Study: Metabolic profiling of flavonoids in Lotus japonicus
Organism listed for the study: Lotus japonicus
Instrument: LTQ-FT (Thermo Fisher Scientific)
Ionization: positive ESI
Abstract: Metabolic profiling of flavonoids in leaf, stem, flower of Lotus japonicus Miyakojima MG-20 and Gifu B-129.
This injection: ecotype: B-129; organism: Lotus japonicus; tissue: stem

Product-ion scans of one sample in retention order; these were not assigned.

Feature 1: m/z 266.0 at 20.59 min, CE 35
249.1 100

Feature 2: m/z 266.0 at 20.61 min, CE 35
249.1 100

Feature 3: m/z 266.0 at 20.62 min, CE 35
249.0 100

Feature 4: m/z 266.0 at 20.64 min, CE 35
249.1 100

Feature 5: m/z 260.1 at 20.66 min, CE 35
98.0 100
98.9 5
242.1 34
243.2 4

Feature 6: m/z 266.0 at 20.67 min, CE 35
249.0 100

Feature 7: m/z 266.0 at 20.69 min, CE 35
249.0 100

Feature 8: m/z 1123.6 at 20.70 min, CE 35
994.5 6
995.5 4
1065.6 100
1066.6 65
1067.7 20
1105.7 24
1106.7 15
1107.6 5

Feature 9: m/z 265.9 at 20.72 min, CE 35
248.5 7
249.1 100

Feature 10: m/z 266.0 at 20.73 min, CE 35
249.1 100

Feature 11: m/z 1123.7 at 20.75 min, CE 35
994.6 7
995.6 6
1065.6 100
1066.6 68
1067.6 17
1105.7 22
1106.6 15

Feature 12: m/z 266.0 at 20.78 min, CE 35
249.1 100

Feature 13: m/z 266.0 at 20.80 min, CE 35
249.1 100

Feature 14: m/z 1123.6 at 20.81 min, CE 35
994.6 7
995.6 4
1037.7 4
1065.6 100
1066.6 65
1067.6 19
1095.5 4
1105.6 25
1106.6 13
1107.7 5

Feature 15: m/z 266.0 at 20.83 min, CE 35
249.0 100

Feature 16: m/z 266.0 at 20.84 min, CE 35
249.1 100

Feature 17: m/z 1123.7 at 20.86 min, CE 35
994.6 8
995.7 4
1065.6 100
1066.7 64
1067.7 18
1105.7 27
1106.7 14
1107.8 4

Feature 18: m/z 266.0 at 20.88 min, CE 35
249.1 100

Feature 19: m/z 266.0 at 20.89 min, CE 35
249.1 100

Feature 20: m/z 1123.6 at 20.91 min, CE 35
994.5 7
995.6 5
1065.6 100
1066.6 60
1067.6 19
1105.7 21
1106.6 14
1107.6 4

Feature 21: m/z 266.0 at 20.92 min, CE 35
249.0 100

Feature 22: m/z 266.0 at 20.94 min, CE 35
249.0 100

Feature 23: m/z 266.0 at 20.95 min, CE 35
249.0 100

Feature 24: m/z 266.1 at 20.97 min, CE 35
249.0 100

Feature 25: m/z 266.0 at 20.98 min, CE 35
249.0 100

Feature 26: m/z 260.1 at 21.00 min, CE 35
98.0 100
99.1 6
242.1 29
243.2 5

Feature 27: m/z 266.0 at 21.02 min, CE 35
249.0 100

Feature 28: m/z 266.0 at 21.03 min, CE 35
249.1 100

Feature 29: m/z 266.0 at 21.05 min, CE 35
249.0 100

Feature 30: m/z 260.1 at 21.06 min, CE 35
98.0 100
99.1 5
242.1 34
243.1 5

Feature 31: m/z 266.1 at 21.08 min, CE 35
249.0 100

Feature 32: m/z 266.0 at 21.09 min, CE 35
249.0 100

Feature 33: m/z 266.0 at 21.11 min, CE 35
249.0 100

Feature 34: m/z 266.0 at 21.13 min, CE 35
249.1 100

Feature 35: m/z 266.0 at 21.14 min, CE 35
249.1 100

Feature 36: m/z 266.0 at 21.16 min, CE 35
249.0 100

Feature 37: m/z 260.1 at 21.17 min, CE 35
98.0 100
99.0 5
242.1 31
243.1 6

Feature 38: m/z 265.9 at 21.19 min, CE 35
249.0 100

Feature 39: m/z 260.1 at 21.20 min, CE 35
98.0 100
99.1 5
242.1 34
243.2 4

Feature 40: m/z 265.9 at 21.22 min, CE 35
249.0 100

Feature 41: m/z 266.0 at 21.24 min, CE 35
249.0 100

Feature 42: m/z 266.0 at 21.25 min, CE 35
249.1 100

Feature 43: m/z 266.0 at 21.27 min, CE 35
249.0 100

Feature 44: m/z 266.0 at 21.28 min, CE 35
249.0 100

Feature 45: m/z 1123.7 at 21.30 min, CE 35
994.6 9
995.6 5
1065.5 100
1066.6 59
1067.7 20
1105.7 21
1106.6 15
1107.6 4

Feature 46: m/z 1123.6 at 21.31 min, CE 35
994.6 6
995.6 4
1065.7 100
1066.6 65
1067.6 17
1105.7 25
1106.7 15
1107.7 4

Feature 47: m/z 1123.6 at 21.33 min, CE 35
994.6 5
995.6 4
1065.6 100
1066.6 63
1067.6 16
1105.6 21
1106.6 17

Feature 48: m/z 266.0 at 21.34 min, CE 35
249.2 100

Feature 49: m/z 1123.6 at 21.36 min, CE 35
994.6 7
995.6 5
1065.7 100
1066.6 61
1067.7 18
1105.7 22
1106.6 14
1107.7 5

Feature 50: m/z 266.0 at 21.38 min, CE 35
249.0 100

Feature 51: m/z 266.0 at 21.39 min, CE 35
249.1 100

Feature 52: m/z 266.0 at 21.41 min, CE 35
249.1 100

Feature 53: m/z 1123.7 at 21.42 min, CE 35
994.5 7
1065.6 100
1066.6 62
1067.7 22
1105.7 23
1106.6 15
1107.7 5

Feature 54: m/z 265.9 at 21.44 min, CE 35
249.0 100

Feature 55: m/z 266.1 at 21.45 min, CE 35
249.1 100

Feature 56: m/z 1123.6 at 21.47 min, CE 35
994.5 7
995.6 5
1065.6 100
1066.6 68
1067.6 20
1105.7 23
1106.6 17
1107.7 6

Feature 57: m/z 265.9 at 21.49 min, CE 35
249.1 100

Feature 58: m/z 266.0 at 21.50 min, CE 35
249.0 100

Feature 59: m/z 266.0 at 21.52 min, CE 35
249.0 100

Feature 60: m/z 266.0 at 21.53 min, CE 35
249.1 100

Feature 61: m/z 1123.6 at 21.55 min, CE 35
994.5 7
995.5 4
1065.7 100
1066.6 54
1067.6 19
1105.7 22
1106.6 15
1107.7 6

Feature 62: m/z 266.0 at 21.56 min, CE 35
249.0 100

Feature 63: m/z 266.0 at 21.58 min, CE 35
249.1 100
